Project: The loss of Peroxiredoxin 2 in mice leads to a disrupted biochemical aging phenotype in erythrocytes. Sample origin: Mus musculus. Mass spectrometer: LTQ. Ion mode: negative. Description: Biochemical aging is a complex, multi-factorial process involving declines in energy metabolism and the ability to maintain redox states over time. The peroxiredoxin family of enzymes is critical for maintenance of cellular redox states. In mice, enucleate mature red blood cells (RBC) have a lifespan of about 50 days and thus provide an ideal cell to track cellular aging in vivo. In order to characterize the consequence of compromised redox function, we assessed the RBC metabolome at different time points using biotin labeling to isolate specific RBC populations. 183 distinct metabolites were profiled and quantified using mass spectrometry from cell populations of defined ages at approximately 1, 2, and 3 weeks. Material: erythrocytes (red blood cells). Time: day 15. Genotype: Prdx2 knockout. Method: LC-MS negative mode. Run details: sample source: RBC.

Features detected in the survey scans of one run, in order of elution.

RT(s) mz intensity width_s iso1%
334 773.5 8.9e3 2 -
334 844.4 7.4e3 4 -
334 721.9 7.4e3 3 -
334 504.2 5.7e3 4 -
334 453.4 4.4e3 4 -
334 466.6 3.9e3 3 -
334 842.2 1.2e4 3 -
334 296.3 1.1e4 2 -
334 389.3 9.5e3 2 -
334 392.0 8.9e3 2 -
334 846.4 6.6e3 7 -
334 666.3 6.4e3 5 -
335 647.7 1.5e4 7 -
335 862.0 1.4e4 3 32
335 644.6 1.2e4 3 -
335 506.2 1.2e4 3 -
335 415.2 9.4e3 2 -
335 477.4 8.5e3 6 -
335 463.4 8.1e3 6 -
335 597.5 7.4e3 6 59
335 818.4 6.2e3 2 -
335 336.3 4.8e3 3 -
335 237.2 4.3e3 3 -
335 841.6 7.1e3 4 -
335 196.2 5.7e3 6 -
335 443.7 5.6e3 2 -
335 553.3 4.6e3 2 -
335 452.4 4.5e3 2 -
336 885.5 1.4e4 5 -
336 843.1 1.3e4 4 -
336 131.2 1.3e4 4 -
336 464.1 1.1e4 6 -
336 847.9 9.5e3 3 -
336 643.6 8.0e3 2 -
336 826.3 5.2e3 5 -
336 693.7 1.5e4 2 -
336 259.1 1.4e4 4 -
336 195.1 1.3e4 2 -
336 418.3 1.1e4 4 -
336 877.5 1.0e4 3 -
336 388.2 1.0e4 4 -
336 715.6 9.6e3 3 -
336 731.7 9.4e3 7 -
336 870.3 8.3e3 3 -
336 482.5 1.6e4 3 -
336 581.1 1.4e4 4 -
336 575.4 1.4e4 2 -
336 250.4 9.6e3 4 -
336 462.4 9.3e3 4 -
336 236.2 9.3e3 4 -
336 534.4 8.5e3 4 -
337 465.3 1.4e4 2 -
337 338.2 1.3e4 4 -
337 883.9 1.3e4 5 71
337 641.4 1.3e4 3 -
337 268.8 1.3e4 5 -
337 371.6 1.2e4 2 -
337 274.2 1.1e4 4 -
337 745.5 1.1e4 2 -
337 192.3 1.0e4 4 -
337 246.8 8.8e3 3 -
337 386.7 8.7e3 3 -
337 682.6 8.3e3 4 -
337 530.5 7.6e3 3 -
337 879.4 7.2e3 6 -
337 411.4 6.4e3 3 -
337 849.2 6.3e3 5 -
337 440.3 1.5e4 2 -
337 431.4 1.4e4 2 -
337 451.4 1.4e4 3 -
337 504.5 1.3e4 2 -
337 631.3 1.2e4 3 -
337 777.5 1.0e4 2 -
337 882.1 8.6e3 6 -
337 400.1 8.2e3 2 -
337 896.6 6.8e3 5 -
337 509.2 6.1e3 3 -
337 671.1 5.2e3 4 -
337 672.3 4.1e3 3 -
338 763.7 1.6e4 4 -
338 244.3 1.4e4 2 -
338 439.2 1.3e4 2 -
338 225.2 1.1e4 2 -
338 442.7 1.0e4 9 -
338 193.1 9.1e3 4 -
338 414.4 7.8e3 10 -
338 766.9 7.1e3 2 -
338 468.4 6.6e3 4 -
338 138.1 1.3e4 5 -
338 651.5 1.1e4 3 -
338 237.0 8.9e3 2 -
338 721.2 7.6e3 4 -
338 776.0 7.5e3 3 -
338 860.1 1.4e4 2 -
338 512.5 1.4e4 2 49
338 371.0 1.2e4 2 -
338 819.3 7.7e3 2 -
338 130.3 6.2e3 6 -
338 521.7 4.6e3 3 -
338 882.9 4.0e3 4 -
